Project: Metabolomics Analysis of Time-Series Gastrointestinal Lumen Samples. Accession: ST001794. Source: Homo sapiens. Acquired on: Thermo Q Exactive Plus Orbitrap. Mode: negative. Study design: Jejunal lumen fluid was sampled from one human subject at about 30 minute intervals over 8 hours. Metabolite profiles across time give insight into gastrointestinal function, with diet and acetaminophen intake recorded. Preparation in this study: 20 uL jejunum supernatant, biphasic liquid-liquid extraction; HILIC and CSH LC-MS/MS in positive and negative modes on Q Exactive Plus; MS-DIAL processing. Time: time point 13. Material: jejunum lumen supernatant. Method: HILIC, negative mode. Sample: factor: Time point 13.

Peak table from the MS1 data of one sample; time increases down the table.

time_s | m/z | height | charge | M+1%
207 | 160.060 | 9.9e4 | - | -
207 | 112.984 | 3.5e5 | - | -
207 | 170.044 | 3.3e5 | 1 | 9
208 | 188.091 | 2.8e5 | - | -
208 | 173.080 | 1.7e5 | - | -
208 | 223.045 | 9.6e4 | - | -
208 | 144.922 | 5.1e5 | - | -
208 | 177.039 | 2.1e5 | 1 | 11
208 | 213.016 | 2.6e5 | 1 | 9
209 | 130.021 | 1.4e5 | 1 | 17
209 | 115.919 | 7.2e5 | - | -
209 | 65.013 | 2.2e5 | - | -
210 | 223.060 | 1.9e5 | 1 | 12
210 | 199.023 | 1.0e5 | - | -
211 | 61.987 | 3.1e5 | - | -
211 | 173.044 | 7.8e5 | 1 | 8
211 | 211.060 | 3.5e5 | - | -
211 | 84.007 | 1.8e5 | - | -
211 | 169.049 | 1.7e5 | - | -
211 | 217.016 | 1.7e5 | - | -
211 | 171.028 | 1.5e5 | - | -
211 | 240.050 | 1.2e5 | 1 | 8
211 | 317.113 | 1.2e5 | - | -
211 | 445.206 | 1.1e5 | - | -
211 | 299.053 | 5.2e5 | 1 | 12
211 | 253.001 | 3.1e5 | 1 | 11
211 | 103.038 | 2.6e5 | - | -
211 | 295.081 | 1.3e5 | - | -
211 | 111.007 | 1.1e5 | - | -
212 | 144.922 | 5.9e5 | - | -
213 | 137.023 | 1.9e5 | 1 | 5
214 | 132.866 | 2.7e5 | - | -
214 | 431.191 | 1.0e5 | 1 | 19
214 | 129.018 | 5.8e5 | - | -
214 | 277.092 | 2.3e5 | - | -
214 | 213.039 | 2.1e5 | 1 | 10
215 | 103.038 | 2.5e5 | - | -
215 | 116.034 | 2.4e5 | - | -
215 | 181.013 | 1.3e5 | - | -
215 | 112.984 | 4.0e5 | - | -
215 | 254.079 | 1.7e5 | - | -
215 | 89.023 | 3.2e5 | - | -
215 | 169.013 | 1.7e5 | - | -
216 | 103.038 | 2.5e5 | 1 | 6
216 | 125.023 | 9.9e4 | - | -
216 | 116.927 | 3.2e5 | - | -
216 | 101.932 | 3.2e5 | 1 | 9
216 | 65.013 | 2.6e5 | - | -
216 | 515.303 | 2.5e5 | - | -
217 | 61.987 | 3.9e5 | - | -
217 | 218.066 | 1.4e5 | - | -
217 | 129.018 | 3.0e5 | - | -
217 | 255.096 | 1.1e5 | - | -
217 | 144.922 | 6.6e5 | - | -
217 | 257.066 | 4.9e5 | - | -
217 | 236.092 | 2.1e5 | 1 | 16
217 | 155.033 | 1.5e5 | - | -
217 | 287.069 | 9.4e4 | - | -
218 | 243.134 | 4.8e5 | - | -
218 | 254.043 | 1.8e5 | - | -
218 | 123.018 | 1.2e5 | - | -
218 | 279.111 | 1.1e5 | - | -
218 | 132.866 | 2.8e5 | - | -
219 | 197.067 | 1.2e5 | - | -
219 | 203.055 | 1.1e5 | - | -
219 | 484.126 | 9.4e4 | 1 | 25
220 | 409.112 | 1.3e5 | - | -
220 | 144.922 | 6.0e5 | - | -
221 | 183.065 | 3.5e5 | - | -
221 | 239.055 | 2.6e5 | 1 | 11
221 | 84.007 | 1.9e5 | - | -
221 | 65.013 | 2.5e5 | - | -
223 | 159.028 | 1.7e5 | - | -
223 | 159.065 | 1.6e5 | - | -
224 | 197.044 | 6.9e5 | 1 | 11
224 | 173.044 | 4.3e5 | 1 | 8
224 | 144.922 | 6.2e5 | 1 | 1
224 | 116.919 | 1.3e5 | - | -
226 | 115.038 | 1.7e5 | - | -
226 | 222.990 | 3.0e5 | 1 | 9
226 | 170.044 | 1.3e5 | - | -
227 | 137.034 | 6.6e5 | - | -
227 | 93.044 | 1.3e5 | - | -
228 | 244.081 | 3.9e5 | 1 | 11
229 | 65.013 | 1.9e5 | - | -
229 | 255.086 | 1.2e5 | 1 | 17
229 | 482.266 | 1.5e5 | 1 | 30
229 | 285.061 | 9.6e4 | 1 | 18
230 | 116.927 | 2.4e5 | - | -
230 | 156.065 | 2.6e5 | - | -
230 | 431.191 | 9.7e4 | - | -
234 | 271.081 | 1.3e5 | 1 | 12
234 | 61.987 | 2.7e5 | - | -
234 | 103.038 | 1.6e5 | - | -
235 | 144.922 | 5.9e5 | - | -
235 | 226.090 | 3.7e5 | - | -
235 | 144.922 | 5.9e5 | - | -
235 | 269.066 | 3.0e5 | - | -
236 | 61.987 | 3.0e5 | - | -
237 | 227.102 | 1.3e5 | - | -
237 | 195.028 | 1.2e5 | - | -
238 | 144.922 | 5.8e5 | - | -
238 | 65.013 | 2.6e5 | - | -
238 | 61.987 | 3.0e5 | - | -
238 | 140.008 | 2.2e5 | - | -
238 | 84.007 | 1.6e5 | - | -
239 | 144.922 | 6.6e5 | - | -
239 | 253.071 | 4.0e5 | - | -
239 | 168.029 | 3.2e5 | - | -
239 | 198.076 | 2.4e5 | - | -
239 | 132.866 | 2.1e5 | - | -
240 | 89.023 | 4.0e5 | 1 | 4
241 | 134.893 | 1.7e5 | - | -
242 | 116.927 | 2.9e5 | - | -
242 | 153.018 | 1.5e5 | - | -
242 | 144.922 | 6.4e5 | - | -
242 | 117.018 | 5.5e5 | - | -
242 | 185.055 | 1.1e5 | - | -
242 | 122.023 | 1.9e5 | 1 | 8
242 | 259.075 | 1.1e5 | - | -
243 | 239.055 | 3.6e5 | 1 | 13
244 | 144.922 | 6.1e5 | - | -
244 | 223.071 | 1.5e5 | 1 | 15
244 | 122.023 | 1.9e5 | - | -
244 | 65.013 | 2.0e5 | - | -
244 | 174.076 | 1.0e5 | - | -
245 | 220.060 | 3.6e5 | - | -
245 | 130.086 | 1.0e5 | - | -
246 | 155.033 | 3.8e5 | - | -
247 | 73.028 | 3.5e5 | 1 | 4
247 | 99.007 | 1.9e5 | - | -
247 | 65.013 | 1.7e5 | - | -
248 | 112.984 | 4.4e5 | - | -
248 | 274.059 | 2.9e5 | 1 | 11
250 | 169.049 | 5.8e5 | 1 | 10
250 | 132.866 | 2.1e5 | - | -
250 | 197.030 | 9.9e4 | - | -
250 | 309.082 | 2.8e5 | 1 | 13
251 | 144.922 | 6.3e5 | - | -
251 | 112.984 | 4.6e5 | - | -
251 | 246.097 | 1.3e5 | - | -
251 | 303.017 | 1.3e5 | 1 | 15
253 | 152.034 | 2.8e5 | - | -
255 | 89.023 | 5.5e5 | - | -
256 | 255.113 | 2.7e5 | - | -
256 | 137.023 | 1.9e5 | - | -
256 | 281.087 | 1.0e5 | - | -
256 | 201.039 | 9.7e4 | - | -
257 | 240.032 | 3.2e5 | 1 | 13
257 | 191.055 | 3.1e5 | - | -
260 | 112.984 | 4.3e5 | - | -
260 | 61.987 | 3.5e5 | - | -
260 | 185.044 | 2.1e5 | 1 | 10
260 | 215.055 | 1.9e5 | - | -
261 | 149.044 | 2.5e5 | - | -
261 | 113.023 | 2.2e5 | 1 | 6
261 | 159.028 | 3.1e5 | 1 | 7
261 | 129.018 | 1.8e5 | - | -
261 | 131.033 | 1.7e5 | - | -
261 | 71.012 | 1.7e5 | - | -
261 | 185.021 | 2.1e5 | - | -
262 | 177.039 | 2.5e5 | - | -
262 | 143.033 | 1.0e5 | - | -
263 | 115.919 | 6.8e5 | - | -
263 | 61.987 | 4.2e5 | - | -
263 | 201.075 | 3.1e5 | - | -
263 | 211.071 | 2.2e5 | - | -
263 | 213.016 | 1.5e5 | - | -
263 | 238.076 | 1.1e5 | 2 | 29
263 | 128.034 | 1.3e5 | - | -
263 | 144.922 | 4.6e5 | - | -
264 | 115.919 | 7.8e5 | - | -
264 | 197.044 | 5.7e5 | 1 | 11
264 | 181.049 | 3.3e5 | 1 | 10
264 | 197.030 | 2.7e5 | 1 | 8
265 | 142.049 | 4.4e5 | 1 | 7
265 | 116.927 | 2.8e5 | - | -
266 | 212.055 | 1.1e5 | - | -
266 | 225.076 | 1.7e5 | 1 | 12
266 | 213.039 | 1.1e5 | - | -
267 | 243.076 | 3.5e5 | 1 | 15
267 | 243.050 | 2.8e5 | 1 | 14
267 | 140.985 | 2.3e5 | - | -
267 | 492.331 | 1.2e5 | 1 | 31
267 | 251.055 | 9.6e4 | - | -
267 | 255.050 | 1.4e5 | - | -
267 | 210.087 | 6.1e5 | 1 | 10
268 | 115.919 | 7.0e5 | - | -
268 | 224.066 | 5.4e5 | 1 | 9
268 | 112.984 | 4.1e5 | - | -
268 | 132.866 | 3.4e5 | - | -
268 | 84.007 | 1.4e5 | - | -
268 | 114.018 | 9.6e4 | - | -
270 | 273.061 | 1.7e5 | 1 | 13
270 | 294.976 | 1.0e5 | - | -
270 | 102.054 | 9.5e4 | - | -
270 | 258.047 | 2.1e5 | - | -
270 | 206.044 | 1.9e5 | - | -
270 | 180.028 | 1.3e5 | - | -
270 | 309.045 | 1.1e5 | - | -
270 | 80.915 | 1.0e5 | - | -
270 | 115.919 | 5.7e5 | - | -
270 | 112.984 | 3.1e5 | - | -
270 | 381.984 | 2.9e5 | 1 | 22
270 | 196.048 | 2.6e5 | 1 | 4
270 | 78.917 | 1.7e5 | - | -
271 | 644.365 | 1.8e5 | 1 | 41
271 | 75.007 | 2.7e5 | - | -
271 | 178.814 | 2.7e5 | - | -
271 | 176.816 | 1.6e5 | - | -
271 | 180.811 | 1.2e5 | - | -
272 | 259.730 | 1.1e5 | - | -
272 | 309.082 | 1.8e5 | - | -
273 | 326.102 | 3.1e5 | 1 | 22
273 | 450.312 | 2.1e5 | 1 | 13
273 | 331.654 | 1.4e5 | - | -
274 | 80.901 | 1.3e5 | - | -
274 | 299.684 | 1.2e5 | - | -
275 | 158.843 | 3.4e5 | - | -
275 | 305.678 | 2.4e5 | - | -
275 | 180.826 | 1.7e5 | - | -
275 | 327.093 | 1.5e5 | - | -
275 | 373.605 | 1.4e5 | - | -
275 | 331.012 | 1.3e5 | 1 | 19
275 | 207.897 | 1.3e5 | - | -
275 | 243.764 | 1.2e5 | - | -
275 | 178.843 | 6.2e5 | - | -
275 | 180.841 | 6.0e5 | - | -
275 | 182.823 | 3.2e5 | - | -
275 | 205.899 | 2.6e5 | - | -
275 | 375.603 | 1.8e5 | - | -
275 | 296.685 | 1.8e5 | - | -
275 | 184.821 | 1.7e5 | - | -
275 | 203.901 | 1.5e5 | - | -
275 | 124.923 | 1.3e5 | - | -
275 | 377.601 | 1.1e5 | - | -
275 | 298.684 | 9.6e4 | - | -
275 | 160.841 | 7.0e5 | - | -
275 | 303.680 | 4.4e5 | - | -
275 | 301.682 | 3.6e5 | - | -
275 | 162.839 | 3.5e5 | - | -
275 | 387.010 | 1.8e5 | 1 | 16
275 | 267.849 | 1.6e5 | - | -
275 | 126.921 | 1.4e5 | - | -
275 | 329.656 | 1.2e5 | - | -
275 | 226.034 | 2.6e5 | 1 | 12
275 | 177.868 | 1.9e5 | - | -
275 | 294.687 | 1.7e5 | - | -
275 | 265.851 | 1.6e5 | - | -
276 | 258.964 | 2.4e5 | 1 | 5
276 | 226.760 | 2.0e5 | - | -
277 | 385.013 | 1.8e5 | - | -
277 | 351.092 | 5.1e5 | 1 | 15
277 | 256.966 | 2.3e5 | - | -
277 | 261.974 | 1.8e5 | - | -
277 | 223.045 | 1.7e5 | - | -
277 | 161.044 | 1.5e5 | - | -
277 | 177.039 | 1.4e5 | - | -
277 | 270.945 | 1.3e5 | - | -
277 | 220.766 | 4.6e5 | - | -
277 | 263.972 | 1.6e5 | - | -
277 | 272.943 | 1.3e5 | - | -
277 | 357.044 | 1.6e5 | 1 | 17
278 | 115.019 | 1.7e5 | - | -
278 | 239.055 | 1.3e5 | - | -
278 | 492.331 | 1.2e5 | 1 | 34
278 | 245.066 | 1.0e5 | - | -
278 | 285.707 | 1.0e5 | - | -
278 | 257.732 | 1.2e5 | - | -
278 | 259.730 | 1.1e5 | - | -
279 | 528.231 | 7.0e5 | 1 | 29
279 | 465.320 | 1.1e5 | 1 | 45
279 | 145.049 | 1.9e5 | - | -
279 | 204.086 | 1.3e5 | - | -
279 | 203.055 | 1.0e5 | - | -
280 | 178.814 | 4.2e5 | - | -
280 | 180.811 | 2.0e5 | - | -
280 | 277.118 | 2.0e5 | - | -
280 | 204.035 | 1.3e5 | - | -
280 | 176.816 | 2.4e5 | - | -
280 | 203.996 | 1.2e5 | - | -
281 | 355.123 | 4.3e5 | 1 | 18
281 | 242.052 | 3.9e5 | - | -
281 | 230.066 | 1.8e5 | - | -
281 | 243.050 | 4.1e5 | - | -
282 | 217.053 | 1.1e5 | - | -
283 | 449.475 | 1.1e5 | - | -
283 | 448.133 | 5.8e5 | 3 | 61
283 | 548.231 | 2.5e5 | 1 | 33
283 | 448.373 | 1.2e5 | - | -
283 | 541.338 | 1.2e5 | - | -
283 | 450.932 | 9.3e4 | - | -
283 | 238.076 | 1.9e5 | - | -
283 | 486.278 | 1.4e5 | - | -
284 | 100.932 | 7.8e5 | - | -
284 | 65.013 | 2.7e5 | - | -
284 | 132.866 | 3.8e5 | - | -
284 | 341.108 | 2.8e5 | - | -
284 | 448.119 | 2.3e5 | - | -
284 | 309.082 | 1.9e5 | - | -
284 | 249.097 | 1.7e5 | - | -
285 | 449.337 | 1.9e5 | - | -
285 | 511.300 | 6.7e5 | 1 | 31
285 | 484.281 | 4.4e5 | 1 | 29
285 | 540.334 | 3.5e5 | - | -
285 | 191.018 | 1.5e5 | - | -
285 | 171.040 | 1.5e5 | - | -
285 | 189.980 | 1.2e5 | - | -
285 | 589.232 | 1.6e5 | - | -
285 | 231.050 | 1.5e5 | - | -
285 | 201.039 | 1.4e5 | - | -
286 | 136.861 | 1.3e5 | - | -
287 | 132.866 | 6.2e5 | - | -
287 | 134.863 | 3.3e5 | - | -
287 | 448.247 | 2.1e5 | - | -
287 | 377.133 | 1.8e5 | 1 | 12
287 | 587.368 | 1.7e5 | 1 | 39
287 | 516.291 | 1.6e5 | 1 | 31
287 | 449.138 | 1.5e5 | 3 | 52
287 | 449.490 | 1.4e5 | - | -
287 | 538.320 | 1.0e5 | - | -
288 | 304.211 | 1.4e5 | - | -
288 | 447.293 | 1.1e5 | - | -
288 | 211.060 | 1.1e5 | - | -
288 | 227.055 | 9.7e4 | - | -
288 | 171.065 | 9.6e4 | - | -
289 | 351.092 | 1.2e5 | - | -
289 | 90.026 | 9.3e4 | - | -
289 | 448.124 | 5.3e5 | - | -
289 | 250.071 | 2.1e5 | - | -
289 | 448.140 | 3.8e5 | 1 | 28
290 | 448.257 | 3.2e5 | - | -
291 | 199.060 | 1.7e5 | - | -
291 | 304.209 | 1.5e5 | - | -
291 | 449.131 | 2.4e5 | - | -
292 | 112.327 | 6.7e5 | - | -
292 | 186.039 | 6.1e5 | - | -
292 | 112.329 | 3.2e5 | - | -
292 | 548.231 | 2.6e5 | - | -
292 | 445.070 | 2.4e5 | - | -
292 | 486.278 | 1.2e5 | - | -
292 | 589.232 | 1.4e5 | - | -
292 | 445.700 | 1.2e5 | - | -
292 | 452.317 | 1.2e5 | - | -
293 | 531.298 | 1.1e5 | - | -
293 | 549.232 | 1.2e5 | - | -
293 | 257.065 | 1.2e5 | - | -
293 | 449.337 | 2.0e5 | - | -
294 | 232.930 | 1.1e5 | - | -
294 | 304.208 | 1.3e5 | - | -
294 | 557.313 | 1.1e5 | - | -
294 | 448.119 | 1.6e5 | - | -
294 | 160.934 | 1.1e5 | - | -
294 | 448.236 | 9.4e4 | - | -
295 | 100.932 | 6.3e5 | - | -
295 | 88.039 | 3.4e5 | - | -
295 | 235.081 | 2.2e5 | - | -
295 | 445.699 | 1.1e5 | - | -
295 | 450.934 | 1.0e5 | - | -
295 | 100.932 | 6.9e5 | - | -
295 | 447.293 | 2.2e5 | - | -
296 | 446.290 | 6.4e5 | - | -
296 | 448.490 | 2.8e5 | - | -
297 | 449.337 | 2.3e5 | - | -
297 | 301.626 | 2.5e5 | - | -
297 | 294.618 | 5.1e5 | 2 | 28
297 | 200.055 | 5.0e5 | 1 | 7
297 | 540.335 | 4.5e5 | 1 | 36
297 | 449.481 | 2.1e5 | - | -
297 | 449.126 | 2.0e5 | - | -
297 | 450.928 | 1.8e5 | - | -
297 | 421.044 | 1.7e5 | - | -
297 | 449.261 | 1.7e5 | - | -
297 | 88.039 | 1.6e5 | - | -
297 | 302.128 | 1.6e5 | - | -
297 | 519.275 | 1.6e5 | 2 | 66
297 | 448.373 | 1.6e5 | - | -
297 | 744.435 | 1.1e5 | - | -
298 | 448.133 | 6.3e5 | 3 | 58
298 | 449.135 | 2.1e5 | - | -
298 | 231.050 | 1.8e5 | - | -
298 | 555.297 | 1.3e5 | - | -
298 | 526.283 | 9.9e4 | - | -
298 | 649.368 | 1.5e5 | - | -
299 | 445.700 | 1.1e5 | - | -
299 | 339.092 | 2.8e5 | - | -
299 | 423.285 | 2.6e5 | 1 | 21
299 | 323.621 | 1.1e5 | - | -
300 | 112.984 | 2.2e5 | - | -
300 | 552.316 | 1.1e5 | 1 | 34
300 | 132.866 | 6.2e5 | - | -
300 | 167.054 | 9.3e4 | - | -
301 | 187.023 | 1.2e5 | - | -
301 | 538.319 | 1.1e5 | 1 | 32
301 | 116.070 | 1.1e5 | - | -
301 | 323.097 | 3.6e5 | 1 | 13
301 | 115.919 | 1.7e5 | - | -
301 | 241.071 | 6.2e5 | 1 | 12
301 | 132.866 | 6.1e5 | - | -
301 | 261.087 | 2.4e5 | 1 | 17
